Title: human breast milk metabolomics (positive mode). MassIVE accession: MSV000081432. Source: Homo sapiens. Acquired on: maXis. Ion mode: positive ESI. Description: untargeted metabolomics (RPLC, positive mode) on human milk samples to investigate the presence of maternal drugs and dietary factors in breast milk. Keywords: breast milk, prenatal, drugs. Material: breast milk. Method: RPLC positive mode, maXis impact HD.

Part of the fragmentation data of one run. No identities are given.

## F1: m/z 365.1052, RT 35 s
Product m/z | Relative intensity [%]
---: | ---:
120.0827 | 5
129.0491 | 6
158.9456 | 5
166.0301 | 7
179.0256 | 5
184.0905 | 5
185.0419 | 12
186.0349 | 5
187.0041 | 6
196.0378 | 5
245.0712 | 5
250.0439 | 5
251.9937 | 5
281.0174 | 5
299.0217 | 5
305.0802 | 10
347.0958 | 8
365.1064 | 100

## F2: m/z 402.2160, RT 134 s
Product m/z | Relative intensity [%]
---: | ---:
84.0840 | 5
95.0702 | 5
95.1012 | 6
102.0876 | 6
107.9189 | 4
123.1153 | 21
124.1188 | 5
145.0504 | 38
146.0530 | 13
162.0749 | 11
192.1248 | 5
202.1077 | 100
203.1093 | 14
228.1553 | 5
241.1412 | 5
269.9552 | 4
284.1894 | 6
290.9031 | 5

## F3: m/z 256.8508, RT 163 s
Product m/z | Relative intensity [%]
---: | ---:
82.0170 | 10
82.0747 | 9
84.0784 | 16
85.0833 | 8
95.0832 | 13
98.9903 | 9
101.0215 | 15
101.0619 | 9
102.0910 | 100
103.0964 | 13
110.1129 | 8
123.1168 | 47
128.1068 | 27
145.0497 | 79
149.9469 | 8
202.1062 | 42
203.1174 | 8
246.1307 | 8

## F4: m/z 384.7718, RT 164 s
Product m/z | Relative intensity [%]
---: | ---:
81.0675 | 10
101.0979 | 5
102.0910 | 100
108.0905 | 5
110.0920 | 5
123.1171 | 34
124.1257 | 6
128.1060 | 18
145.0497 | 19
164.9818 | 5
184.1682 | 5
193.1375 | 5
202.1085 | 39
223.9801 | 6
228.1234 | 8
284.1866 | 15
288.8730 | 5
304.8353 | 5

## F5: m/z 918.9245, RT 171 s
Product m/z | Relative intensity [%]
---: | ---:
80.9458 | 54
122.0558 | 50
171.1120 | 54
233.1610 | 44
261.1607 | 100
274.0868 | 55
332.1961 | 57
369.2050 | 45
559.2006 | 49
585.0074 | 46
661.3887 | 47
662.9283 | 46
680.8023 | 78
698.8563 | 57
701.8707 | 55
756.7197 | 43
790.6004 | 49
866.3918 | 50

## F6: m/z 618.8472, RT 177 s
Product m/z | Relative intensity [%]
---: | ---:
125.9919 | 15
131.9765 | 13
248.9770 | 16
269.9366 | 19
289.9461 | 23
292.9252 | 14
311.9498 | 14
329.9567 | 30
331.9522 | 18
333.9525 | 13
352.9449 | 23
373.9682 | 15
393.9720 | 23
413.9734 | 19
455.9895 | 23
477.9908 | 28
540.0060 | 100
558.0142 | 42

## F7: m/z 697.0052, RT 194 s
Product m/z | Relative intensity [%]
---: | ---:
86.0948 | 35
102.0572 | 36
103.0575 | 23
110.0696 | 29
129.1008 | 100
136.0748 | 61
147.1126 | 36
171.0731 | 28
199.0715 | 25
201.1223 | 46
213.0869 | 33
216.1332 | 28
217.0831 | 46
231.0973 | 25
310.1755 | 70
500.2817 | 33
616.3562 | 25
629.3232 | 46

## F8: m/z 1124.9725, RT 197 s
Product m/z | Relative intensity [%]
---: | ---:
129.1050 | 21
136.0769 | 22
147.1146 | 23
310.1773 | 54
387.1928 | 23
439.2158 | 22
540.2658 | 37
691.2993 | 25
985.4824 | 21
1017.4997 | 41
1026.4993 | 54
1026.9930 | 38
1027.5013 | 27
1066.9723 | 29
1067.4854 | 26
1075.4832 | 25
1075.9803 | 61
1124.9706 | 100

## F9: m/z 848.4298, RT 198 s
Product m/z | Relative intensity [%]
---: | ---:
131.0942 | 19
136.0755 | 29
183.1527 | 26
211.1431 | 25
212.1414 | 30
263.1455 | 28
310.1830 | 23
311.1778 | 21
340.1807 | 20
358.1957 | 100
359.2036 | 20
385.1733 | 19
438.2397 | 20
451.2442 | 34
552.2823 | 19
571.2966 | 22
749.4156 | 19
807.9893 | 42

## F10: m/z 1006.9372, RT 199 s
Product m/z | Relative intensity [%]
---: | ---:
86.0969 | 50
136.0743 | 43
169.1324 | 45
182.0838 | 41
203.1028 | 80
213.0881 | 96
231.1003 | 78
243.1310 | 47
308.1591 | 48
310.1746 | 58
326.1708 | 100
327.1780 | 41
330.1644 | 48
524.2341 | 52
540.2662 | 93
542.2472 | 69
673.3386 | 39
1006.9347 | 43

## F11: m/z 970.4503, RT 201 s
Product m/z | Relative intensity [%]
---: | ---:
133.0613 | 32
147.1107 | 35
183.1494 | 54
213.0882 | 60
231.0986 | 100
308.1618 | 47
310.1770 | 81
326.1712 | 68
344.1817 | 34
439.2148 | 39
455.2112 | 34
473.2239 | 53
524.2298 | 32
540.2628 | 63
542.2461 | 50
560.2549 | 37
655.3302 | 32
966.9593 | 34

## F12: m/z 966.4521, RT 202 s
Product m/z | Relative intensity [%]
---: | ---:
199.0755 | 29
203.1017 | 39
213.0885 | 100
231.0977 | 42
243.1331 | 27
310.1772 | 59
312.1574 | 33
326.1703 | 47
330.1710 | 42
344.1807 | 46
455.2137 | 32
473.2288 | 36
540.2626 | 82
541.2709 | 48
542.2451 | 30
560.2559 | 31
740.3859 | 33
742.3698 | 27

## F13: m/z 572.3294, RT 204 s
Product m/z | Relative intensity [%]
---: | ---:
110.0706 | 49
183.1497 | 100
184.1546 | 14
205.1200 | 11
211.1447 | 48
224.1104 | 10
252.1101 | 22
282.1819 | 24
308.1841 | 14
334.1887 | 13
365.2057 | 29
365.7070 | 18
379.1713 | 11
413.7283 | 10
448.2309 | 11
478.2990 | 12
519.2664 | 17
520.2666 | 11

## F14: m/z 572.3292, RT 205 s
Product m/z | Relative intensity [%]
---: | ---:
110.0718 | 36
138.0696 | 14
169.1344 | 17
183.1499 | 100
184.1513 | 16
211.1434 | 58
252.1088 | 19
282.1798 | 23
309.1660 | 11
325.1866 | 20
334.1911 | 13
365.2080 | 19
365.7032 | 16
379.1704 | 16
413.7366 | 12
448.2252 | 13
478.3014 | 28
519.2706 | 22

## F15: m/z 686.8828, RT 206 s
Product m/z | Relative intensity [%]
---: | ---:
110.0707 | 27
119.0816 | 100
150.0498 | 28
183.1496 | 79
195.0762 | 59
202.1200 | 41
205.1219 | 25
211.1443 | 59
230.1133 | 72
252.1098 | 26
282.1808 | 53
298.1702 | 25
334.1829 | 47
349.1598 | 24
379.1707 | 36
420.2253 | 27
511.2793 | 25
659.3760 | 24

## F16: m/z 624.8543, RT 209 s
Product m/z | Relative intensity [%]
---: | ---:
455.9871 | 4
475.9943 | 4
477.9930 | 5
540.0030 | 27
541.0051 | 6
558.0173 | 6
559.0117 | 4
622.0298 | 100
623.0337 | 30

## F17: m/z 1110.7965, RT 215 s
Product m/z | Relative intensity [%]
---: | ---:
101.0699 | 8
129.1031 | 15
136.0743 | 8
168.0638 | 8
183.1498 | 23
189.1216 | 12
197.1282 | 8
211.1440 | 29
219.1145 | 14
244.1295 | 8
286.1765 | 100
287.1758 | 21
288.1792 | 11
348.1482 | 8
385.2482 | 8
615.8482 | 8
961.4681 | 8
1105.6014 | 8

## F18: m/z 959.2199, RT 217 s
Product m/z | Relative intensity [%]
---: | ---:
183.1495 | 24
184.1544 | 5
189.1243 | 6
211.1443 | 22
286.1765 | 100
287.1785 | 14
385.2456 | 6
858.8989 | 5

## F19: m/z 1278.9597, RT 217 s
Product m/z | Relative intensity [%]
---: | ---:
129.0998 | 12
138.0537 | 34
144.0664 | 9
168.0639 | 20
183.1478 | 11
186.0771 | 10
204.0853 | 31
211.1436 | 12
286.1763 | 17
366.1412 | 27
729.3491 | 9
858.4110 | 12
858.9028 | 9
1183.5591 | 12
1183.8707 | 11
1184.2271 | 9
1184.5417 | 11
1278.9578 | 100

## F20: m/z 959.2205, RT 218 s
Product m/z | Relative intensity [%]
---: | ---:
138.0557 | 5
143.1176 | 4
171.1124 | 8
183.1502 | 30
184.1500 | 5
211.1441 | 25
212.1480 | 5
286.1754 | 100
286.2290 | 5
287.1784 | 9
288.1848 | 6
385.2431 | 7
396.2195 | 5
484.7433 | 5
729.3528 | 6
858.4047 | 8
858.9062 | 9
931.4431 | 5

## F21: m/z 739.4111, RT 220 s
Product m/z | Relative intensity [%]
---: | ---:
147.1196 | 18
169.1324 | 31
183.1506 | 30
198.1241 | 58
211.1418 | 100
212.1447 | 19
226.1194 | 63
227.1049 | 25
244.1653 | 93
282.2185 | 27
292.2015 | 25
311.2101 | 20
340.1914 | 28
470.8735 | 19
471.7595 | 21
600.2621 | 18
601.2784 | 21
739.4158 | 52

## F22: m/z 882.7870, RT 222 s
Product m/z | Relative intensity [%]
---: | ---:
99.0892 | 14
101.0739 | 18
133.0589 | 26
136.0751 | 17
157.1332 | 19
183.1498 | 24
189.0869 | 23
189.1236 | 19
201.1192 | 17
211.1411 | 36
286.1758 | 100
287.1783 | 17
289.1866 | 14
361.1594 | 14
385.2469 | 14
529.2731 | 23
558.3596 | 14
839.3654 | 14

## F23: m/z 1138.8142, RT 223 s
Product m/z | Relative intensity [%]
---: | ---:
126.0565 | 35
129.1046 | 15
138.0558 | 82
144.0674 | 39
159.0918 | 17
168.0655 | 30
186.0771 | 46
204.0858 | 100
205.0903 | 19
211.1455 | 14
274.0928 | 23
286.1776 | 59
292.1007 | 13
366.1409 | 62
367.1383 | 26
512.1954 | 22
569.2195 | 12
731.2614 | 12

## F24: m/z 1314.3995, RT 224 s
Product m/z | Relative intensity [%]
---: | ---:
126.0546 | 15
137.0786 | 10
138.0534 | 83
144.0631 | 14
167.0320 | 11
168.0650 | 61
186.0759 | 24
204.0869 | 100
205.0908 | 17
211.1434 | 10
274.0915 | 18
366.1386 | 81
367.1439 | 12
368.1477 | 10
512.1931 | 21
513.2042 | 15
569.2211 | 16
731.2684 | 16

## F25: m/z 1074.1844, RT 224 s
Product m/z | Relative intensity [%]
---: | ---:
126.0553 | 5
138.0544 | 8
168.0654 | 4
183.1485 | 20
189.1228 | 6
204.0847 | 8
211.1434 | 23
212.1449 | 4
244.0958 | 5
286.1761 | 100
287.1783 | 15
385.2436 | 6
386.2429 | 4

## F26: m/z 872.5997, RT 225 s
Product m/z | Relative intensity [%]
---: | ---:
86.0962 | 23
129.1021 | 19
136.0750 | 15
157.1343 | 42
159.1136 | 11
168.1037 | 12
183.1496 | 35
189.1238 | 15
211.1454 | 23
212.1502 | 15
227.0687 | 11
240.1311 | 14
244.0911 | 14
286.1738 | 100
287.1823 | 21
314.1547 | 13
428.2124 | 13
694.0663 | 12

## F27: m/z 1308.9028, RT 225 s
Product m/z | Relative intensity [%]
---: | ---:
126.0536 | 17
138.0552 | 61
139.0590 | 8
144.0646 | 10
168.0656 | 63
179.0363 | 6
186.0769 | 32
204.0867 | 77
205.0907 | 11
274.0921 | 9
292.1052 | 7
299.1328 | 6
366.1385 | 100
367.1460 | 25
368.1410 | 6
512.2013 | 16
546.1992 | 6
1308.8939 | 6

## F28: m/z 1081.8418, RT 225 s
Product m/z | Relative intensity [%]
---: | ---:
98.0609 | 19
110.0690 | 26
126.0578 | 39
138.0563 | 68
144.0634 | 20
168.0665 | 36
181.1037 | 17
186.0775 | 46
186.1651 | 21
198.0862 | 17
204.0865 | 100
226.1541 | 17
366.1394 | 67
367.1415 | 22
569.2012 | 18
731.2755 | 22
767.6790 | 22
920.0959 | 16

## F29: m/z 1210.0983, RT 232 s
Product m/z | Relative intensity [%]
---: | ---:
126.0549 | 29
136.0772 | 17
138.0542 | 78
168.0642 | 55
169.0690 | 16
186.0757 | 37
204.0876 | 100
286.1777 | 15
299.1349 | 8
366.1402 | 70
367.1485 | 10
367.1945 | 11
385.2471 | 10
407.1589 | 10
512.1965 | 15
513.1815 | 11
569.2122 | 12
731.2719 | 10

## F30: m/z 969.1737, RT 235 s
Product m/z | Relative intensity [%]
---: | ---:
168.0706 | 8
204.0930 | 13
205.0968 | 7
227.0727 | 9
233.1609 | 9
333.0632 | 41
335.0557 | 9
355.0425 | 17
385.0479 | 28
386.0569 | 7
504.5486 | 8
513.0680 | 9
659.1021 | 100
660.1044 | 30
661.1047 | 16
731.2848 | 8
757.9009 | 7
800.4478 | 9

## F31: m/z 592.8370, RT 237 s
Product m/z | Relative intensity [%]
---: | ---:
120.0800 | 58
147.1134 | 32
157.0956 | 30
185.0915 | 28
197.1037 | 29
197.1296 | 41
197.1666 | 28
198.1235 | 38
199.1072 | 26
209.1246 | 25
217.1315 | 66
226.1178 | 59
244.1655 | 100
268.1292 | 23
328.1599 | 23
341.1489 | 25
444.2419 | 34
507.2223 | 46

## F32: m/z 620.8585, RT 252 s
Product m/z | Relative intensity [%]
---: | ---:
120.0850 | 16
129.1023 | 25
269.9372 | 16
287.9423 | 25
289.9415 | 17
290.9262 | 18
309.9432 | 18
310.9847 | 15
331.9513 | 16
393.9673 | 26
395.9673 | 16
413.9771 | 19
455.9849 | 18
475.9940 | 47
477.9910 | 26
540.0067 | 100
558.0176 | 34
602.0279 | 16

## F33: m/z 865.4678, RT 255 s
Product m/z | Relative intensity [%]
---: | ---:
101.0718 | 25
129.0987 | 23
171.1115 | 54
181.0976 | 58
187.1491 | 21
199.1086 | 100
217.1330 | 37
226.1195 | 31
226.1540 | 46
235.0893 | 19
245.1304 | 28
294.1820 | 32
312.1892 | 41
339.2119 | 19
507.2304 | 20
573.3184 | 78
574.3310 | 25
845.4357 | 23

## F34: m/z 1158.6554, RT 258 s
Product m/z | Relative intensity [%]
---: | ---:
76.9995 | 26
126.0558 | 30
136.0738 | 36
138.0552 | 100
168.0659 | 79
186.0760 | 29
199.1826 | 42
204.0865 | 67
205.0911 | 30
227.1795 | 35
228.1284 | 27
366.1415 | 88
415.2569 | 32
589.3086 | 29
711.3997 | 33
785.4307 | 30
862.4764 | 35
1050.6763 | 29

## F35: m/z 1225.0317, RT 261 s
Product m/z | Relative intensity [%]
---: | ---:
96.0432 | 8
126.0539 | 20
136.0755 | 10
138.0549 | 100
139.0585 | 6
144.0648 | 16
168.0664 | 51
186.0761 | 39
204.0867 | 77
205.0918 | 14
264.1128 | 6
292.1000 | 8
366.1382 | 79
367.1413 | 13
368.1403 | 8
385.2036 | 6
876.4148 | 6
1024.5597 | 6

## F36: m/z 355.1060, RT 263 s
Product m/z | Relative intensity [%]
---: | ---:
108.0441 | 21
159.0824 | 28
167.0279 | 14
168.0778 | 20
186.0687 | 23
200.0819 | 25
212.0641 | 13
225.0740 | 18
229.0695 | 27
242.0886 | 14
243.0879 | 38
244.0965 | 33
257.1007 | 65
258.1064 | 13
259.1183 | 45
260.1239 | 13
305.0695 | 100
306.0865 | 13

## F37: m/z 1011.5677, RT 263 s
Product m/z | Relative intensity [%]
---: | ---:
169.0973 | 100
211.1433 | 32
226.1175 | 73
268.1668 | 57
339.2363 | 43
340.1768 | 32
410.2335 | 47
453.2482 | 33
480.3129 | 37
488.7878 | 26
576.3289 | 23
621.8607 | 34
770.4165 | 28
771.4167 | 25
830.4709 | 28
883.4988 | 30
889.5454 | 28
975.5537 | 25

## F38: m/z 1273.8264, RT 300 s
Product m/z | Relative intensity [%]
---: | ---:
86.0956 | 32
110.0704 | 60
120.0807 | 88
129.1010 | 60
132.0861 | 32
136.0761 | 50
138.0530 | 67
168.0665 | 45
183.1489 | 33
185.1268 | 36
186.0764 | 58
191.1170 | 42
204.0893 | 39
205.1130 | 41
226.1199 | 100
245.1344 | 33
284.1236 | 45
436.2577 | 44

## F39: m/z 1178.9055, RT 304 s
Product m/z | Relative intensity [%]
---: | ---:
84.0446 | 32
110.0702 | 28
129.0671 | 32
129.1045 | 36
136.0737 | 55
138.0550 | 42
183.1490 | 53
204.0865 | 33
207.1081 | 31
211.1399 | 42
226.1179 | 100
323.1743 | 39
341.1840 | 37
366.1363 | 27
410.2397 | 28
436.2579 | 28
511.2877 | 36
1143.6345 | 26

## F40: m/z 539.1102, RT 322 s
Product m/z | Relative intensity [%]
---: | ---:
165.0097 | 7
253.1405 | 7
261.0642 | 7
300.9120 | 7
374.0680 | 9
376.0629 | 7
377.9184 | 6
420.0801 | 8
438.0935 | 11
450.1010 | 6
451.0889 | 9
452.0864 | 12
480.0963 | 13
480.1758 | 7
481.0989 | 10
482.0938 | 16
483.0856 | 8
539.1086 | 100

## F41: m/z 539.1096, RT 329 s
Product m/z | Relative intensity [%]
---: | ---:
184.9684 | 8
195.1012 | 8
227.9932 | 8
260.9874 | 8
290.0804 | 9
308.1903 | 8
364.1690 | 9
366.0568 | 9
393.8658 | 8
410.0904 | 8
424.0786 | 9
439.0694 | 9
476.1121 | 8
480.0953 | 17
481.8853 | 8
496.0889 | 9
509.0988 | 9
539.1131 | 100

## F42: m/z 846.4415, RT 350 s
Product m/z | Relative intensity [%]
---: | ---:
119.0855 | 100
120.0884 | 10
129.0553 | 4
135.0806 | 37
136.0844 | 4
147.0659 | 5
281.1373 | 27
282.1413 | 4
415.2108 | 69
416.2138 | 17
437.1913 | 19

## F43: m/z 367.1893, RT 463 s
Product m/z | Relative intensity [%]
---: | ---:
116.9733 | 31
118.9659 | 18
131.0005 | 28
142.9994 | 24
157.0145 | 28
170.9960 | 47
173.0120 | 35
174.9910 | 100
177.0034 | 35
184.9869 | 20
185.0120 | 21
187.0306 | 18
189.0055 | 41
191.0009 | 31
199.0257 | 18
203.0249 | 27
299.1308 | 29
319.1591 | 20

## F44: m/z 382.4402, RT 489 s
Product m/z | Relative intensity [%]
---: | ---:
107.9665 | 9
118.9679 | 12
123.0825 | 10
131.0417 | 9
144.9994 | 13
152.9877 | 9
155.9773 | 10
194.9900 | 9
212.2409 | 13
214.2558 | 37
219.8903 | 10
247.0607 | 9
264.2772 | 9
279.7826 | 9
280.0154 | 11
348.6740 | 12
378.0776 | 12
382.4391 | 100

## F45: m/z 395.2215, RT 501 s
Product m/z | Relative intensity [%]
---: | ---:
116.9744 | 27
131.0007 | 39
132.9957 | 22
145.0164 | 28
158.9959 | 29
170.9959 | 47
173.0109 | 40
174.9920 | 100
176.9871 | 38
181.0532 | 31
184.9864 | 33
185.0115 | 45
187.0271 | 25
189.0063 | 74
191.0029 | 27
203.0232 | 24
331.1750 | 27
367.1992 | 24

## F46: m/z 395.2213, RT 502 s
Product m/z | Relative intensity [%]
---: | ---:
116.9727 | 39
118.9709 | 16
131.0007 | 33
143.0012 | 23
145.0159 | 30
157.0169 | 24
158.9961 | 27
167.0384 | 17
170.9957 | 30
173.0118 | 36
174.9911 | 100
176.9866 | 31
177.0042 | 25
181.0533 | 19
185.0121 | 22
189.0069 | 55
191.0040 | 24
199.0277 | 20

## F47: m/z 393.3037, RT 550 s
Product m/z | Relative intensity [%]
---: | ---:
149.0262 | 100
150.0295 | 7
167.0355 | 6
184.0779 | 17
236.2384 | 6
264.2721 | 10
265.2708 | 4

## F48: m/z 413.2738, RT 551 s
Product m/z | Relative intensity [%]
---: | ---:
81.0706 | 12
95.0854 | 13
107.9622 | 12
111.1141 | 11
131.0031 | 13
150.1150 | 13
159.9827 | 12
188.0937 | 11
189.0218 | 20
197.0669 | 13
249.0124 | 12
251.0965 | 12
275.1188 | 14
284.3279 | 11
301.1480 | 34
302.1570 | 20
410.4858 | 23
413.2740 | 100

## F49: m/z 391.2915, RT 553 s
Product m/z | Relative intensity [%]
---: | ---:
85.0692 | 8
104.1060 | 9
114.0949 | 9
149.0271 | 100
150.0307 | 14
151.0325 | 10
167.0336 | 11
172.1126 | 8
184.0757 | 28
214.1404 | 9
262.2591 | 8
264.1845 | 11
264.2713 | 18
271.1540 | 9
319.1804 | 8
345.2704 | 8
389.2251 | 9
389.2582 | 16

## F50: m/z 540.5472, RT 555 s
Product m/z | Relative intensity [%]
---: | ---:
83.0880 | 11
147.1129 | 11
173.0948 | 11
185.0207 | 11
212.1179 | 11
213.2456 | 11
256.2680 | 100
256.3153 | 11
257.2752 | 18
274.2762 | 13
283.1535 | 11
283.2682 | 41
284.3020 | 27
311.3018 | 62
312.3024 | 16
363.9715 | 12
537.2578 | 13
540.5435 | 62

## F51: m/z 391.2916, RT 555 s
Product m/z | Relative intensity [%]
---: | ---:
95.0856 | 12
97.0654 | 10
98.9843 | 10
115.9670 | 9
116.9925 | 10
121.0282 | 9
123.1322 | 9
129.0586 | 9
149.0269 | 100
160.9956 | 10
167.0546 | 10
173.0634 | 9
184.0798 | 19
184.8942 | 10
217.8906 | 12
264.3044 | 10
265.2770 | 12
329.7328 | 9

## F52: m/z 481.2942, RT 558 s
Product m/z | Relative intensity [%]
---: | ---:
95.0858 | 7
116.9862 | 9
149.0288 | 9
151.0890 | 9
162.9082 | 8
175.1015 | 8
184.0781 | 7
248.0669 | 7
249.2299 | 7
278.2214 | 7
278.3076 | 8
292.1588 | 8
345.1781 | 7
349.1906 | 9
417.3807 | 7
447.3773 | 8
475.4151 | 7
481.2944 | 100

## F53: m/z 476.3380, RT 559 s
Product m/z | Relative intensity [%]
---: | ---:
159.0218 | 16
174.9965 | 14
189.8050 | 13
235.0578 | 38
235.1340 | 13
236.0585 | 13
270.1081 | 18
282.0910 | 14
291.1199 | 38
292.1216 | 18
347.1828 | 100
348.1903 | 36
365.2699 | 13
392.3329 | 14
403.2335 | 15
404.2517 | 17
445.5251 | 13
473.3810 | 15

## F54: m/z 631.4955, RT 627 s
Product m/z | Relative intensity [%]
---: | ---:
113.0568 | 13
193.0850 | 13
205.1026 | 13
245.2364 | 10
355.0728 | 12
362.1856 | 21
401.3214 | 12
418.2519 | 25
432.2729 | 12
474.3122 | 80
474.4261 | 16
474.6753 | 14
475.3114 | 16
530.3749 | 100
531.3805 | 50
586.4410 | 48
587.4370 | 35
629.5505 | 12

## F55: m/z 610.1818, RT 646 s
Product m/z | Relative intensity [%]
---: | ---:
147.0679 | 25
149.0432 | 17
167.0548 | 29
168.0551 | 19
221.0821 | 26
222.0766 | 20
225.0434 | 28
239.0955 | 70
240.0925 | 17
241.0937 | 19
267.0001 | 20
285.0060 | 82
299.0620 | 88
355.0683 | 100
356.0681 | 49
400.9846 | 16
415.0353 | 25
419.9923 | 18

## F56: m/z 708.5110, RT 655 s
Product m/z | Relative intensity [%]
---: | ---:
383.1466 | 6
439.2051 | 17
440.2109 | 5
495.2651 | 91
496.2673 | 27
551.3281 | 100
552.3337 | 33
553.3334 | 9
607.3904 | 86
608.3899 | 50
609.3975 | 15
663.4518 | 78
664.4545 | 38
665.4561 | 19

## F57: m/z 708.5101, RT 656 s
Product m/z | Relative intensity [%]
---: | ---:
439.2062 | 21
440.2028 | 6
495.2650 | 86
496.2661 | 32
497.2725 | 8
551.3275 | 100
552.3302 | 36
553.3358 | 11
607.3893 | 87
608.3940 | 32
609.3936 | 15
663.4510 | 60
664.4552 | 42
665.4575 | 9

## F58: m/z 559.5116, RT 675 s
Product m/z | Relative intensity [%]
---: | ---:
86.0729 | 8
101.0594 | 6
114.0986 | 5
121.1039 | 4
123.0609 | 4
225.0543 | 4
255.2343 | 6
269.2328 | 5
277.1410 | 4
325.1526 | 4
331.0867 | 4
416.4769 | 4
482.2188 | 4
509.0573 | 4
518.3474 | 4
519.2484 | 5
556.3904 | 5
559.5137 | 100

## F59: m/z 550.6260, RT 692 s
Product m/z | Relative intensity [%]
---: | ---:
99.0515 | 9
117.9553 | 7
172.1040 | 12
174.0838 | 11
209.1422 | 7
237.1052 | 11
277.1487 | 10
298.3588 | 11
327.2009 | 8
333.6975 | 8
345.1381 | 11
409.1924 | 8
423.2565 | 8
458.5578 | 10
535.6995 | 9
547.5101 | 8
548.4599 | 8
550.6254 | 100

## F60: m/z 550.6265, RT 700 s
Product m/z | Relative intensity [%]
---: | ---:
190.1003 | 6
212.2330 | 5
237.1141 | 7
249.1879 | 5
298.3488 | 8
299.3457 | 7
310.3131 | 7
360.1904 | 5
393.2045 | 5
435.4544 | 7
460.3151 | 7
480.1429 | 7
480.8837 | 5
507.2243 | 7
547.1729 | 6
548.3127 | 8
548.3918 | 6
550.6323 | 100
